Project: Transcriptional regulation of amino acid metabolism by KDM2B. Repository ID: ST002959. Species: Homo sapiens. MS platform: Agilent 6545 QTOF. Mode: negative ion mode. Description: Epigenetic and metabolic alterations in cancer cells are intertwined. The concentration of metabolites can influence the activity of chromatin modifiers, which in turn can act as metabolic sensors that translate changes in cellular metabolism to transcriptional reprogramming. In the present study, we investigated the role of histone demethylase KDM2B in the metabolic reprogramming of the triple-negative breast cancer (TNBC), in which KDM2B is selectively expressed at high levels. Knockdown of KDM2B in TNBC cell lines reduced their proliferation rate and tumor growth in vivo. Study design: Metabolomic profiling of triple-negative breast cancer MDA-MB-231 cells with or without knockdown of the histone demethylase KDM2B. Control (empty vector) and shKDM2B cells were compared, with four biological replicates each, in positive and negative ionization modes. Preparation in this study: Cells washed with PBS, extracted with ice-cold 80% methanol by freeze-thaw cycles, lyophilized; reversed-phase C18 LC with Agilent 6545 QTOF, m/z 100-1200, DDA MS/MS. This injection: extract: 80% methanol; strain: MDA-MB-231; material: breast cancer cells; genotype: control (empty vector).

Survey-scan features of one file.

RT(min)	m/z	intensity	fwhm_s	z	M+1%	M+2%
15.56	341.1791	2.2e5	6	1	20	-
15.57	215.1649	5.4e4	5	-	-	-
15.58	241.1810	5.0e4	4	-	-	-
15.58	256.1920	4.8e4	4	-	-	-
15.59	589.0113	3.9e4	19	-	-	-
15.60	541.0122	3.7e4	10	-	-	-
15.60	299.2226	3.6e4	10	-	-	-
15.62	192.9284	3.8e4	4	-	-	-
15.63	281.0455	1.2e5	255	-	-	-
15.63	255.2330	1.0e5	16	1	18	-
15.63	351.0478	5.0e4	10	-	-	-
15.63	548.9981	3.8e4	13	-	-	-
15.63	535.0022	3.7e4	14	-	-	-
15.64	343.2131	4.6e4	6	-	-	-
15.65	409.0939	6.7e4	3	1	27	-
15.65	188.9323	3.6e4	13	-	-	-
15.66	315.2540	1.5e5	5	1	18	-
15.68	145.0280	7.8e4	4	-	-	-
15.68	453.2866	4.3e4	4	-	-	-
15.68	243.1963	4.0e4	5	-	-	-
15.69	351.1928	3.5e5	4	1	19	-
15.69	341.1641	2.4e5	4	1	18	28
15.69	234.1861	5.0e4	5	-	-	-
15.70	381.0183	4.3e4	57	-	-	-
15.70	357.2281	3.8e4	5	-	-	-
15.70	847.0397	3.6e4	37	-	-	-
15.71	313.2390	1.5e5	12	1	25	-
15.71	293.1795	6.7e4	5	-	-	-
15.73	287.2232	2.7e5	7	1	19	-
15.75	291.1601	1.0e5	6	1	16	-
15.75	551.0143	3.6e4	6	-	-	-
15.76	103.0230	7.3e4	13	-	-	-
15.76	286.9969	3.6e4	5	-	-	-
15.77	180.8987	5.5e4	15	-	-	-
15.77	451.0380	4.1e4	22	-	-	-
15.77	419.0325	4.0e4	11	-	-	-
15.77	403.0022	3.8e4	19	-	-	-
15.77	467.0144	3.5e4	12	-	-	-
15.78	257.2121	1.3e5	4	1	15	-
15.78	829.0492	3.6e4	39	-	-	-
15.80	357.1751	3.8e4	5	-	-	-
15.80	451.0020	3.6e4	5	-	-	-
15.80	459.0646	2.0e5	4	1	30	28
15.80	311.2233	6.5e4	7	-	-	-
15.81	229.1808	3.5e5	4	1	15	-
15.81	146.0110	4.6e4	150	-	-	-
15.83	250.0569	1.6e5	129	-	-	-
15.85	102.9554	8.8e4	21	-	-	-
15.86	547.0207	3.7e4	21	-	-	-
15.87	235.1700	3.3e5	4	1	16	-
15.87	470.0877	1.6e5	4	1	30	-
15.88	291.0075	1.2e5	5	-	-	-
15.88	161.0232	4.3e4	5	-	-	-
15.88	349.1800	4.1e4	4	-	-	-
15.88	348.1845	3.5e4	3	-	-	-
15.89	291.1600	2.9e5	7	1	19	-
15.89	343.2129	4.1e4	8	-	-	-
15.92	257.1759	4.3e4	4	-	-	-
15.93	295.0603	5.3e4	215	-	-	-
15.93	255.1965	4.6e4	5	-	-	-
15.93	595.0221	3.6e4	20	-	-	-
15.94	241.1809	1.4e5	4	-	-	-
15.95	325.1484	3.6e4	7	-	-	-
15.96	144.9907	9.1e4	8	-	-	-
15.96	351.0088	5.5e4	28	-	-	-
15.99	315.2542	2.8e5	4	1	19	-
15.99	329.2337	8.2e4	10	-	-	-
16.02	287.0393	5.0e4	9	-	-	-
16.02	327.2175	4.9e4	6	-	-	-
16.03	206.0498	9.9e4	18	-	-	-
16.04	291.1601	2.9e5	5	1	21	-
16.08	257.2122	4.5e4	5	-	-	-
16.09	321.2107	9.6e4	19	1	22	-
16.09	180.8987	5.6e4	19	-	-	-
16.10	247.0280	2.2e5	247	-	-	-
16.10	222.0249	4.9e4	283	-	-	-
16.12	311.2232	8.5e4	6	-	-	-
16.12	161.0232	4.8e4	6	-	-	-
16.12	351.0477	4.7e4	3	-	-	-
16.12	545.4184	3.6e4	4	-	-	-
16.13	439.1190	2.6e5	4	1	29	-
16.15	291.0076	1.2e5	6	-	-	-
16.16	339.2152	3.6e4	7	-	-	-
16.17	144.9907	8.8e4	14	-	-	-
16.18	351.0087	5.5e4	7	-	-	-
16.19	317.1868	1.3e5	4	1	18	-
16.19	206.0164	9.3e4	7	-	-	-
16.19	371.2436	7.7e4	4	-	-	-
16.19	345.0615	5.5e4	175	-	-	-
16.19	246.1859	3.9e4	4	-	-	-
16.20	333.1352	1.0e5	3	-	-	-
16.20	270.2156	6.2e4	4	-	-	-
16.20	229.1808	5.9e4	4	-	-	-
16.21	255.1965	5.9e4	5	-	-	-
16.21	451.0384	4.0e4	9	-	-	-
16.23	291.0657	1.4e5	7	-	-	-
16.23	409.1083	5.3e4	4	-	-	-
16.24	287.2231	1.6e5	5	1	16	-
16.24	307.1585	1.3e5	6	-	-	-
16.24	251.9689	5.0e4	46	-	-	-
16.25	415.3188	3.4e5	4	1	24	-
16.25	427.0991	3.0e5	4	1	28	-
16.25	333.0806	8.5e4	86	-	-	-
16.25	473.1039	7.2e4	4	1	30	-
16.26	160.9752	4.1e4	9	-	-	-
16.27	355.1953	4.6e4	6	-	-	-
16.27	257.2122	3.8e4	4	-	-	-
16.29	206.0498	9.6e4	16	-	-	-
16.29	449.0059	3.6e4	33	-	-	-
16.32	269.2125	3.0e5	4	1	21	-
16.32	517.1289	6.4e4	7	1	30	-
16.35	512.2995	8.4e4	4	1	23	-
16.35	418.9962	3.8e4	6	-	-	-
16.37	501.0366	3.5e4	19	-	-	-
16.39	305.1757	6.3e4	7	-	-	-
16.41	313.1578	8.5e4	10	-	-	-
16.41	188.9323	4.1e4	60	-	-	-
16.45	271.2276	3.5e5	4	1	20	-
16.46	397.1387	1.0e5	6	1	20	-
16.46	206.0164	9.9e4	6	-	-	-
16.47	429.0362	3.9e4	19	-	-	-
16.47	417.0176	3.5e4	4	-	-	-
16.49	391.2522	3.7e4	22	-	-	-
16.49	451.0382	3.6e4	11	-	-	-
16.49	311.2233	1.4e5	5	1	27	-
16.49	201.0219	5.5e4	254	-	-	-
16.49	257.0060	3.7e4	25	-	-	-
16.50	315.2177	5.0e4	4	-	-	-
16.51	283.2277	7.3e4	5	-	-	-
16.52	255.1963	1.4e5	4	1	14	-
16.52	483.1086	9.3e4	5	1	27	-
16.52	365.1409	3.8e4	15	-	-	-
16.54	299.2226	2.3e5	3	1	16	-
16.54	144.9907	8.8e4	4	-	-	-
16.54	416.3385	4.2e4	3	-	-	-
16.56	291.0658	1.4e5	27	-	-	-
16.56	145.0280	9.4e4	18	-	-	-
16.56	437.2918	6.2e4	4	1	22	-
16.60	512.2995	9.4e4	4	1	23	-
16.61	206.0497	1.0e5	11	-	-	-
16.63	103.0230	7.3e4	8	-	-	-
16.64	503.1311	6.0e4	5	1	35	-
16.69	371.2437	3.9e4	5	-	-	-
16.70	257.1759	7.0e4	4	-	-	-
16.72	180.8987	5.9e4	18	-	-	-
16.73	279.1635	7.8e4	8	-	-	-
16.74	243.1963	1.3e5	5	1	25	-
16.74	288.0770	5.1e4	4	-	-	-
16.75	136.9901	1.6e5	4	-	-	-
16.78	145.0280	9.1e4	11	-	-	-
16.78	315.2537	1.9e5	6	1	22	-
16.80	285.2436	8.3e4	5	-	-	-
16.80	146.0303	3.9e4	5	-	-	-
16.80	277.1919	5.1e4	69	-	-	-
16.83	146.0109	4.4e4	34	-	-	-
16.84	249.1493	8.8e4	2	-	-	-
16.85	206.0495	8.6e4	7	-	-	-
16.87	416.3384	5.4e4	4	-	-	-
16.88	451.0382	4.1e4	21	-	-	-
16.89	292.0493	3.7e4	4	-	-	-
16.92	146.9375	3.4e5	377	-	-	-
16.96	288.0344	5.5e4	16	-	-	-
16.96	467.0146	4.2e4	62	-	-	-
16.96	285.2070	4.0e4	5	-	-	-
16.96	417.0000	3.6e4	10	-	-	-
16.98	313.2388	2.4e5	4	1	20	-
16.98	500.2789	6.1e4	4	1	30	-
16.98	423.3265	3.7e4	7	1	32	-
16.98	385.0111	3.6e4	111	-	-	-
16.99	321.1743	6.9e4	6	-	-	-
17.00	343.2491	4.4e4	7	-	-	-
17.00	283.2277	4.4e4	5	-	-	-
17.01	161.0232	5.0e4	38	-	-	-
17.03	337.1998	5.3e4	4	-	-	-
17.04	197.8072	1.2e5	25	-	-	-
17.08	180.8987	5.1e4	4	-	-	-
17.08	195.8100	1.1e5	29	-	-	-
17.08	199.8043	6.9e4	41	-	-	-
17.08	180.9720	6.2e4	11	-	-	-
17.10	188.9323	4.4e4	41	-	-	-
17.14	315.2537	1.0e5	6	1	22	-
17.14	451.0381	4.2e4	12	-	-	-
17.19	288.0770	4.8e4	13	-	-	-
17.19	321.2102	3.6e4	7	-	-	-
17.20	279.0485	5.2e4	4	-	-	-
17.21	449.0059	3.7e4	25	-	-	-
17.22	443.3496	1.6e5	4	1	22	9
17.22	379.1568	7.4e4	18	1	21	-
17.22	283.2277	5.3e4	4	-	-	-
17.23	174.9551	3.0e5	11	-	-	-
17.23	257.2121	1.9e5	5	1	19	-
17.23	285.2435	4.3e4	5	-	-	-
17.23	283.0006	3.9e4	89	-	-	-
17.24	397.2269	1.9e5	7	1	24	6
17.25	180.8987	5.6e4	9	-	-	-
17.27	288.0770	4.5e4	2	-	-	-
17.27	377.2731	4.3e4	85	1	21	-
17.27	361.0113	3.8e4	187	-	-	-
17.27	452.4116	3.5e4	8	1	32	-
17.28	417.0169	4.1e4	6	-	-	-
